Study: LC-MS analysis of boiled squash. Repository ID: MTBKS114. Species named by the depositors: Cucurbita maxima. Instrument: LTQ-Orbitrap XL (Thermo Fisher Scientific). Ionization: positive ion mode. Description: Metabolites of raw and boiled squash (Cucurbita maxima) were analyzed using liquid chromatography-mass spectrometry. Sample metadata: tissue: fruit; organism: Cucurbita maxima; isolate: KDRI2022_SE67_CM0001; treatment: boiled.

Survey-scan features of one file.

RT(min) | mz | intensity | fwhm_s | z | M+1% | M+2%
6.65 | 174.089 | 7.8e4 | 14 | - | - | -
6.65 | 173.096 | 7.5e4 | 14 | - | - | -
6.65 | 235.175 | 7.3e4 | 26 | - | - | -
6.65 | 1292.971 | 6.9e4 | 9 | - | - | -
6.65 | 1464.531 | 6.6e4 | 8 | - | - | -
6.65 | 155.081 | 6.5e4 | 14 | - | - | -
6.68 | 353.155 | 3.5e5 | 12 | 1 | 15 | -
6.68 | 139.052 | 3.2e5 | 8 | - | - | -
6.68 | 1199.442 | 3.0e5 | 9 | 1 | 55 | 16
6.68 | 746.328 | 2.9e5 | 19 | 1 | 45 | -
6.68 | 186.076 | 1.2e5 | 18 | - | - | -
6.68 | 176.011 | 1.1e5 | 8 | - | - | -
6.68 | 1464.029 | 8.8e4 | 6 | - | - | -
6.68 | 1370.503 | 8.7e4 | 6 | 2 | 92 | -
6.68 | 1361.495 | 8.3e4 | 11 | 1 | 47 | -
6.68 | 541.141 | 8.2e4 | 16 | - | - | -
6.68 | 709.287 | 7.6e4 | 6 | - | - | -
6.68 | 365.203 | 7.4e4 | 18 | - | - | -
6.68 | 704.213 | 5.5e4 | 13 | 2 | 48 | -
6.71 | 560.079 | 2.6e5 | 8 | 1 | 10 | -
6.71 | 190.119 | 1.6e5 | 8 | - | - | -
6.71 | 666.175 | 1.5e5 | 8 | - | - | -
6.71 | 131.082 | 1.2e5 | 15 | - | - | -
6.71 | 644.251 | 1.1e5 | 6 | - | - | -
6.71 | 302.135 | 9.5e4 | 8 | - | - | -
6.71 | 394.182 | 8.3e4 | 6 | - | - | -
6.71 | 445.203 | 7.8e4 | 6 | - | - | -
6.73 | 599.239 | 3.6e5 | 6 | - | - | -
6.73 | 487.213 | 3.2e5 | 6 | - | - | -
6.73 | 447.171 | 2.8e5 | 8 | 1 | 16 | -
6.73 | 135.065 | 2.6e5 | 10 | - | - | -
6.73 | 272.113 | 2.3e5 | 8 | - | - | -
6.73 | 332.155 | 1.8e5 | 10 | - | - | -
6.73 | 330.176 | 1.5e5 | 8 | - | - | -
6.73 | 657.245 | 1.1e5 | 8 | - | - | -
6.73 | 465.181 | 1.0e5 | 8 | - | - | -
6.73 | 485.198 | 1.0e5 | 9 | - | - | -
6.73 | 609.224 | 9.7e4 | 11 | - | - | -
6.73 | 799.319 | 9.2e4 | 6 | - | - | -
6.73 | 477.181 | 9.0e4 | 11 | - | - | -
6.73 | 335.145 | 8.3e4 | 19 | - | - | -
6.73 | 324.059 | 8.0e4 | 8 | - | - | -
6.73 | 226.071 | 7.2e4 | 8 | - | - | -
6.73 | 183.086 | 6.7e4 | 13 | - | - | -
6.73 | 712.199 | 6.2e4 | 13 | 2 | 47 | -
6.73 | 360.186 | 5.9e4 | 6 | - | - | -
6.73 | 902.196 | 5.7e4 | 8 | - | - | -
6.75 | 323.074 | 4.7e5 | 10 | - | - | -
6.75 | 327.128 | 4.2e5 | 8 | 1 | 14 | -
6.75 | 335.064 | 3.9e5 | 8 | 1 | 11 | -
6.75 | 627.234 | 2.9e5 | 10 | 1 | 23 | -
6.75 | 353.084 | 1.5e5 | 8 | - | - | -
6.75 | 677.180 | 1.2e5 | 6 | - | - | -
6.75 | 219.097 | 9.5e4 | 8 | - | - | -
6.75 | 309.118 | 6.7e4 | 13 | - | - | -
6.75 | 770.153 | 6.5e4 | 10 | - | - | -
6.75 | 366.187 | 6.1e4 | 7 | - | - | -
6.75 | 783.217 | 6.0e4 | 13 | - | - | -
6.78 | 178.071 | 4.5e5 | 8 | - | - | -
6.78 | 171.076 | 3.1e5 | 7 | - | - | -
6.78 | 223.081 | 2.7e5 | 8 | - | - | -
6.78 | 197.102 | 1.0e5 | 7 | - | - | -
6.78 | 428.037 | 9.5e4 | 18 | - | - | -
6.78 | 258.118 | 7.9e4 | 8 | - | - | -
6.78 | 279.047 | 6.4e4 | 13 | - | - | -
6.78 | 187.060 | 5.9e4 | 10 | - | - | -
6.81 | 593.192 | 4.2e5 | 8 | 1 | 22 | -
6.81 | 425.176 | 2.6e5 | 7 | 1 | 15 | -
6.81 | 355.123 | 1.1e5 | 7 | - | - | -
6.81 | 167.091 | 1.0e5 | 8 | - | - | -
6.81 | 476.161 | 1.0e5 | 21 | - | - | -
6.81 | 308.134 | 8.2e4 | 7 | - | - | -
6.81 | 255.107 | 8.1e4 | 7 | - | - | -
6.81 | 551.351 | 7.8e4 | 27 | - | - | -
6.81 | 373.134 | 7.1e4 | 7 | - | - | -
6.81 | 149.081 | 7.1e4 | 8 | - | - | -
6.81 | 272.134 | 6.3e4 | 7 | - | - | -
6.81 | 610.219 | 6.3e4 | 7 | - | - | -
6.84 | 134.027 | 3.3e5 | 7 | - | - | -
6.84 | 864.319 | 2.5e5 | 10 | 1 | 32 | 9
6.84 | 306.048 | 2.2e5 | 7 | - | - | -
6.84 | 207.050 | 1.2e5 | 18 | - | - | -
6.84 | 885.249 | 8.2e4 | 12 | - | - | -
6.84 | 527.158 | 8.1e4 | 10 | - | - | -
6.84 | 134.045 | 7.7e4 | 29 | - | - | -
6.84 | 246.181 | 6.3e4 | 8 | - | - | -
6.87 | 130.086 | 4.8e5 | 8 | - | - | -
6.87 | 263.016 | 3.1e5 | 15 | 1 | 8 | 8
6.87 | 176.092 | 2.3e5 | 10 | - | - | -
6.87 | 189.039 | 1.7e5 | 17 | - | - | -
6.87 | 160.097 | 1.4e5 | 8 | - | - | -
6.87 | 981.474 | 1.3e5 | 23 | 2 | 112 | -
6.87 | 362.097 | 7.2e4 | 19 | - | - | -
6.87 | 533.155 | 6.7e4 | 16 | - | - | -
6.90 | 242.087 | 4.4e5 | 17 | 1 | 6 | -
6.90 | 126.066 | 3.0e5 | 8 | - | - | -
6.90 | 767.256 | 8.7e4 | 8 | - | - | -
6.90 | 270.118 | 8.3e4 | 17 | - | - | -
6.90 | 982.476 | 8.3e4 | 21 | - | - | -
6.90 | 370.083 | 7.8e4 | 23 | - | - | -
